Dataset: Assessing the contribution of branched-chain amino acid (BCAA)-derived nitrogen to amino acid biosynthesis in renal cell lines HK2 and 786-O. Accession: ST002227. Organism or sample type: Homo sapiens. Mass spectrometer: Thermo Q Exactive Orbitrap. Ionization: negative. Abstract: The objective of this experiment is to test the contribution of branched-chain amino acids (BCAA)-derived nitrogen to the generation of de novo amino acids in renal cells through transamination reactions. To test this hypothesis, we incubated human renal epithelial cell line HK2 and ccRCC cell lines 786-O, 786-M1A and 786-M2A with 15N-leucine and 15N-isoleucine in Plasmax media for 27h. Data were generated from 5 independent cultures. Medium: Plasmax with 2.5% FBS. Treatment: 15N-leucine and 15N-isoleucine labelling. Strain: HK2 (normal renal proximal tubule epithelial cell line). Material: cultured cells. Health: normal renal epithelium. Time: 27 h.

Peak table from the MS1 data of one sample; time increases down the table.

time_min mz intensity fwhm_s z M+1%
4.29 157.123 1.0e6 8 - -
4.29 147.042 2.1e5 27 - -
4.29 264.108 8.9e4 18 - -
4.29 165.076 5.8e4 13 - -
4.31 125.900 3.2e5 101 - -
4.31 76.970 2.4e5 9 - -
4.31 334.026 9.9e4 18 - -
4.31 160.097 9.6e4 19 - -
4.31 119.035 6.3e4 36 - -
4.33 160.061 2.2e5 18 - -
4.33 189.040 1.2e5 24 - -
4.33 158.118 9.5e4 18 - -
4.33 315.080 8.8e4 19 - -
4.33 155.946 8.2e4 82 - -
4.37 103.999 4.2e5 18 - -
4.37 411.089 6.0e4 87 - -
4.40 121.029 7.2e5 66 - -
4.40 154.947 6.7e5 42 - -
4.40 84.009 3.6e5 30 - -
4.40 240.143 1.3e5 129 - -
4.40 177.033 1.2e5 59 - -
4.40 94.993 6.2e4 20 - -
4.42 129.092 6.2e5 23 1 9
4.42 167.979 1.3e5 20 - -
4.42 174.961 6.8e4 82 - -
4.44 169.098 3.6e5 95 1 9
4.44 183.015 1.3e5 108 - -
4.44 192.033 7.7e4 63 - -
4.46 178.071 6.7e5 19 1 10
4.46 116.071 5.6e5 17 1 6
4.46 148.043 8.1e4 9 - -
4.46 203.067 6.8e4 29 - -
4.46 96.985 6.7e4 204 - -
4.48 105.936 6.0e5 18 - -
4.48 304.052 3.4e5 34 - -
4.48 76.970 2.2e5 9 - -
4.48 170.079 1.2e5 39 - -
4.50 306.048 6.2e4 13 - -
4.52 167.057 1.0e5 193 - -
4.52 219.166 9.0e4 93 - -
4.54 170.996 5.5e5 51 1 4
4.54 93.001 1.9e5 82 - -
4.54 262.144 9.8e4 112 - -
4.57 129.092 5.9e5 10 - -
4.57 116.928 5.5e5 22 - -
4.57 173.957 4.4e5 111 - -
4.57 95.980 3.4e5 115 - -
4.57 305.049 2.9e5 36 - -
4.57 174.954 2.8e5 107 - -
4.57 155.046 1.2e5 34 - -
4.59 164.035 1.7e5 114 - -
4.59 195.905 1.3e5 123 - -
4.59 214.070 1.1e5 51 - -
4.59 283.163 9.1e4 17 - -
4.63 85.029 3.0e5 51 - -
4.63 176.056 1.1e5 31 - -
4.63 120.045 6.8e4 204 - -
4.67 129.092 6.1e5 17 - -
4.67 400.867 1.0e5 41 - -
4.67 302.116 5.6e4 18 - -
4.69 301.120 7.8e4 15 - -
4.69 223.798 6.0e4 158 - -
4.71 188.036 1.5e5 17 - -
4.74 322.008 2.6e5 20 - -
4.74 137.035 1.2e5 43 - -
4.74 157.025 1.0e5 35 - -
4.74 232.025 9.9e4 17 - -
4.74 156.943 8.8e4 179 - -
4.76 121.050 1.2e5 17 - -
4.80 116.928 5.0e5 5 - -
4.80 233.021 1.0e5 19 - -
4.80 319.076 8.3e4 14 - -
4.82 100.040 6.3e4 132 - -
4.84 85.029 2.9e5 17 - -
4.84 113.035 6.2e4 41 - -
4.86 103.999 4.0e5 27 - -
4.86 272.883 1.9e5 84 - -
4.89 234.921 8.7e4 78 - -
4.89 206.046 7.2e4 183 - -
4.95 96.977 2.3e5 5 - -
4.97 203.834 2.1e5 209 - -
4.97 215.023 5.7e4 20 - -
4.99 436.992 1.7e5 28 - -
4.99 203.091 7.1e4 20 - -
4.99 542.956 5.8e4 28 - -
5.04 265.056 2.5e5 22 1 15
5.04 76.970 2.3e5 18 - -
5.04 283.078 2.3e5 31 - -
5.04 451.135 1.0e5 15 - -
5.04 424.172 5.8e4 15 - -
5.06 225.064 7.7e5 22 1 13
5.06 151.026 7.2e5 23 1 6
5.06 105.936 6.3e5 67 - -
5.06 116.928 4.9e5 9 - -
5.06 331.028 2.1e5 27 - -
5.06 288.059 1.6e5 24 - -
5.06 414.170 6.3e4 11 - -
5.08 107.934 3.0e5 119 - -
5.08 429.153 1.8e5 14 1 26
5.08 377.047 1.5e5 18 - -
5.08 170.082 9.1e4 68 - -
5.08 473.117 8.6e4 17 1 29
5.08 204.079 7.7e4 18 - -
5.08 579.082 6.9e4 18 - -
5.10 285.093 6.8e4 13 - -
5.12 129.092 6.1e5 24 - -
5.12 371.021 1.6e5 28 1 16
5.12 116.050 1.3e5 19 - -
5.12 513.109 6.4e4 14 - -
5.14 103.999 3.6e5 5 - -
5.14 117.055 6.4e4 10 - -
5.14 222.097 6.3e4 20 - -
5.16 94.993 6.9e4 19 - -
5.18 476.984 6.8e4 28 - -
5.20 125.900 2.3e5 9 - -
5.20 205.832 2.1e5 204 - -
5.20 180.033 1.2e5 23 - -
5.25 223.028 7.2e4 221 - -
5.27 116.928 5.0e5 11 - -
5.27 96.977 2.5e5 71 - -
5.29 129.092 5.9e5 11 - -
5.29 78.919 1.8e5 37 - -
5.29 117.068 1.1e5 6 - -
5.31 105.019 1.6e5 41 - -
5.35 168.050 8.5e4 188 - -
5.38 116.928 5.1e5 29 - -
5.38 146.965 4.7e5 42 - -
5.38 80.917 3.9e5 9 - -
5.38 78.919 3.0e5 5 - -
5.38 76.970 2.4e5 19 - -
5.38 125.900 2.4e5 12 - -
5.38 310.901 1.3e5 69 - -
5.38 292.891 6.9e4 68 - -
5.40 140.919 2.7e5 8 - -
5.42 128.010 6.7e4 24 - -
5.44 160.849 9.0e4 26 - -
5.44 158.851 6.5e4 28 - -
5.44 146.082 5.8e4 24 - -
5.46 129.092 6.3e5 14 - -
5.46 224.762 3.4e5 22 - -
5.46 243.061 1.8e5 19 - -
5.46 334.895 1.7e5 37 - -
5.50 222.764 4.4e5 22 - -
5.50 258.781 1.9e5 22 - -
5.50 249.781 1.7e5 19 - -
5.50 260.780 1.1e5 22 - -
5.52 400.867 1.0e5 34 - -
5.52 251.779 9.3e4 21 - -
5.55 157.123 1.0e6 24 - -
5.55 167.851 8.8e5 21 - -
5.55 117.068 2.5e5 16 - -
5.55 247.783 9.7e4 23 - -
5.57 332.859 3.7e5 38 - -
5.57 171.847 3.7e5 21 - -
5.57 300.008 2.5e5 20 1 10
5.57 80.965 1.6e5 206 - -
5.57 226.760 8.8e4 22 - -
5.57 253.883 8.6e4 38 - -
5.59 78.919 7.5e5 24 - -
5.59 220.766 2.0e5 22 - -
5.59 256.784 1.0e5 19 - -
5.61 80.917 9.3e5 15 - -
5.61 254.881 8.9e5 38 - -
5.61 252.883 8.6e5 38 - -
5.61 142.917 6.2e5 24 - -
5.61 140.919 6.0e5 19 - -
5.61 330.861 3.7e5 37 - -
5.61 90.971 2.7e5 116 - -
5.61 258.981 1.1e5 18 - -
5.61 255.881 1.1e5 34 - -
5.61 267.747 8.0e4 18 - -
5.63 260.979 1.0e5 15 - -
5.63 269.745 7.8e4 13 - -
5.63 256.878 6.6e4 36 - -
5.65 84.009 3.5e5 96 - -
5.65 220.007 6.3e4 24 - -
5.65 333.858 5.9e4 34 - -
5.67 157.123 1.0e6 9 - -
5.67 163.896 3.3e5 24 1 8
5.67 85.029 3.1e5 24 - -
5.67 164.114 8.8e4 16 - -
5.67 290.036 8.3e4 18 - -
5.67 331.860 6.2e4 32 - -
5.67 208.104 6.1e4 18 - -
5.70 96.969 3.4e5 15 - -
5.70 214.832 3.4e5 13 - -
5.70 117.075 2.0e5 9 - -
5.70 182.824 1.7e5 19 - -
5.70 180.826 8.6e4 20 - -
5.70 184.822 7.9e4 22 - -
5.72 80.917 9.2e5 9 - -
5.72 165.894 3.7e5 24 - -
5.72 263.182 1.2e5 14 - -
5.72 271.233 8.6e4 14 - -
5.74 125.900 5.5e5 15 - -
5.74 223.798 2.6e5 11 - -
5.74 127.897 2.6e5 18 - -
5.74 98.967 2.1e5 6 - -
5.74 221.800 1.8e5 13 - -
5.74 298.086 1.3e5 18 - -
5.76 225.795 1.6e5 11 - -
5.76 94.993 5.6e4 23 - -
5.80 117.068 4.3e5 18 - -
5.80 123.115 1.9e5 26 - -
5.80 126.126 7.0e4 21 - -
5.80 124.126 6.7e4 20 - -
5.82 176.817 4.4e5 19 - -
5.82 182.080 2.3e5 10 - -
5.82 136.877 1.8e5 16 - -
5.82 174.030 1.1e5 11 - -
5.82 184.077 8.9e4 9 - -
5.82 246.897 8.3e4 11 - -
5.82 286.890 5.9e4 11 - -
5.84 178.815 6.7e5 20 - -
5.84 180.812 2.6e5 19 - -
5.84 180.926 1.1e5 13 - -
5.84 182.810 7.0e4 14 - -
5.84 214.782 6.9e4 14 - -
5.86 138.875 2.1e5 15 - -
5.86 121.944 7.2e4 15 - -
5.88 92.928 5.0e5 6 - -
5.88 119.947 1.9e5 29 - -
5.88 211.786 1.3e5 13 - -
5.88 216.780 8.6e4 10 - -
5.88 198.892 6.4e4 13 - -
5.91 121.029 7.3e5 50 - -
5.91 125.125 4.1e5 23 - -
5.91 213.783 2.2e5 14 - -
5.91 215.781 1.7e5 13 - -
5.91 195.810 1.1e5 24 - -
5.91 140.872 6.9e4 19 - -
5.93 135.894 2.4e5 9 - -
5.95 129.092 6.0e5 31 - -
5.95 232.985 1.4e5 14 - -
5.97 346.878 1.7e5 20 1 22
5.97 175.825 6.6e4 13 - -
5.99 80.917 4.1e5 11 - -
5.99 151.061 2.2e5 23 - -
5.99 197.807 1.4e5 24 - -
5.99 230.987 1.3e5 16 - -
5.99 365.888 7.1e4 24 - -
5.99 199.804 6.9e4 19 - -
5.99 250.834 6.7e4 10 - -
6.01 136.891 8.3e5 11 - -
6.01 173.828 4.6e5 37 - -
6.01 170.833 4.3e5 44 - -
6.01 165.019 2.6e5 178 - -
6.01 172.829 2.5e5 41 - -
6.01 174.839 1.0e5 15 - -
6.03 174.828 1.0e5 44 - -
6.05 94.925 9.2e5 15 - -
6.05 115.053 2.8e5 6 - -
6.07 103.999 4.9e5 58 - -
6.07 125.900 1.5e5 6 - -
6.07 227.128 7.1e4 36 - -
6.07 411.089 6.8e4 24 - -
6.09 255.034 4.3e5 21 - -
6.09 135.894 3.5e5 10 - -
6.11 121.029 6.6e5 24 - -
6.11 76.970 1.8e5 7 - -
6.11 208.923 8.1e4 15 - -
6.11 153.868 8.0e4 35 - -
6.11 130.095 6.2e4 85 - -
6.13 115.059 5.0e5 7 - -
6.13 256.059 4.9e5 37 1 11
6.13 333.011 1.7e5 17 - -
6.13 147.029 8.0e4 32 - -
6.13 172.842 7.9e4 29 - -
6.13 206.066 5.8e4 19 - -
6.16 168.836 3.2e5 44 - -
6.16 254.038 1.2e5 19 - -
6.16 98.974 1.0e5 16 - -
6.16 161.045 1.0e5 40 - -
6.18 270.898 2.5e5 47 - -
6.18 154.037 2.3e5 44 - -
6.18 132.900 2.0e5 55 - -
6.18 118.951 1.2e5 47 - -
6.18 265.147 1.0e5 35 - -
6.18 134.896 8.9e4 12 - -
6.18 191.019 6.8e4 25 - -
6.18 132.862 6.3e4 24 - -
6.18 330.165 6.1e4 27 - -
6.18 219.166 5.9e4 14 - -
6.20 330.155 9.2e4 30 - -
6.20 215.092 6.3e4 30 - -
6.20 419.176 5.9e4 22 - -
6.22 135.894 4.4e5 9 1 9
6.22 417.179 1.6e5 37 - -
6.22 76.959 6.3e4 44 - -
6.24 397.197 6.5e4 10 - -
6.24 131.956 6.3e4 21 - -
6.24 126.905 5.9e4 9 - -
6.26 115.053 7.6e5 20 1 8
6.26 130.957 7.1e5 35 - -
6.26 266.803 4.5e5 41 - -
6.26 132.954 3.0e5 37 - -
6.26 208.923 9.4e4 10 - -
6.28 154.869 2.4e5 30 - -
6.28 125.900 9.2e4 17 - -
6.28 239.129 8.4e4 14 - -
6.28 382.720 8.4e4 34 - -
6.28 201.076 5.7e4 41 - -
6.30 124.122 9.0e5 17 - -
6.30 103.999 5.4e5 22 - -
6.30 141.923 2.5e5 70 - -
6.30 261.054 5.9e4 17 - -
6.32 212.023 2.3e5 34 - -
6.32 96.977 1.7e5 20 - -
6.32 114.060 7.9e4 17 - -
6.32 341.870 6.1e4 19 - -
6.34 307.166 5.7e4 47 - -
6.36 293.175 6.6e5 42 - -
6.36 329.152 4.9e5 36 - -
6.36 138.860 3.7e5 61 - -
6.36 331.149 1.9e5 31 - -
6.36 328.168 1.8e5 36 - -
6.36 137.891 1.6e5 49 - -
6.36 160.841 1.5e5 6 - -
6.36 324.762 1.4e5 36 - -
6.36 177.033 1.3e5 29 - -
6.36 162.839 1.3e5 19 - -
6.36 140.071 9.8e4 48 - -
6.36 233.102 8.8e4 37 - -
6.36 331.983 7.5e4 16 - -
6.36 236.105 7.2e4 26 - -
6.36 223.108 7.1e4 31 - -
6.38 152.871 3.3e5 32 - -
6.38 111.020 2.8e5 15 - -
6.38 96.960 1.2e5 17 - -
6.38 269.900 9.6e4 46 - -
6.38 157.050 8.4e4 15 - -
6.38 244.118 7.9e4 34 - -
6.38 114.052 7.6e4 15 - -
6.38 347.137 6.2e4 31 - -
6.38 114.043 6.2e4 25 - -
6.38 286.771 5.9e4 19 - -
6.41 330.753 1.2e5 35 - -
6.41 96.966 1.1e5 30 - -
6.41 316.139 7.1e4 22 - -
6.43 328.756 2.8e5 35 - -
6.43 294.178 1.2e5 37 - -
6.45 188.092 8.3e5 30 1 9
6.45 111.020 3.0e5 30 - -
6.45 272.794 1.9e5 42 - -
6.45 242.103 1.6e5 32 - -
6.45 162.040 1.5e5 26 - -
6.45 189.076 1.1e5 42 - -
6.45 238.108 8.8e4 42 - -
6.45 204.087 7.5e4 29 - -
6.45 440.679 6.4e4 20 - -
6.47 121.029 6.0e5 29 - -
6.47 384.718 1.9e5 35 - -
6.47 260.128 1.0e5 41 - -
6.49 97.973 2.2e5 70 - -
6.49 386.715 1.9e5 32 - -
6.49 442.676 1.4e5 34 - -
6.49 564.584 8.5e4 16 - -
6.49 156.066 8.4e4 34 - -
6.49 226.108 8.3e4 44 - -
6.49 219.185 6.2e4 17 - -
6.49 98.970 5.7e4 7 - -
6.51 268.901 5.3e5 49 - -
6.51 208.944 1.8e5 15 - -
6.51 208.901 9.2e4 6 - -
6.51 208.965 8.8e4 16 - -
6.51 506.625 7.7e4 14 - -
6.51 224.069 6.5e4 29 - -
6.51 163.024 5.6e4 30 - -
6.53 96.922 7.6e5 10 - -
6.53 270.797 5.6e5 40 - -
6.53 326.759 3.0e5 36 - -
6.53 444.673 1.7e5 32 - -
6.53 560.590 1.6e5 26 - -
6.53 388.712 1.0e5 35 - -
6.53 152.029 8.4e4 15 - -
6.53 164.839 7.8e4 14 - -
6.53 354.908 5.6e4 11 - -
6.55 215.041 9.4e5 12 1 10
6.55 183.015 5.2e5 11 - -
6.55 380.905 3.3e5 21 1 26
6.55 251.018 3.1e5 12 - -
6.55 150.032 2.5e5 16 - -
6.55 502.632 2.3e5 14 - -
6.55 239.003 1.9e5 28 - -
6.55 356.915 1.9e5 36 - -
6.55 504.629 1.9e5 29 - -
6.55 439.875 1.6e5 18 - -
6.55 379.908 1.5e5 24 - -
6.55 500.635 1.5e5 29 - -
6.55 562.587 1.4e5 26 - -
6.55 558.593 9.0e4 25 - -
6.55 389.889 8.3e4 24 - -
6.55 618.549 6.5e4 10 - -
6.55 578.560 6.4e4 9 - -
6.55 620.545 6.2e4 16 - -
6.57 287.911 9.3e5 17 1 11
6.57 268.800 7.5e5 40 - -
6.57 364.888 6.1e5 16 1 27
6.57 140.010 4.9e5 12 - -
6.57 154.947 4.7e5 54 - -
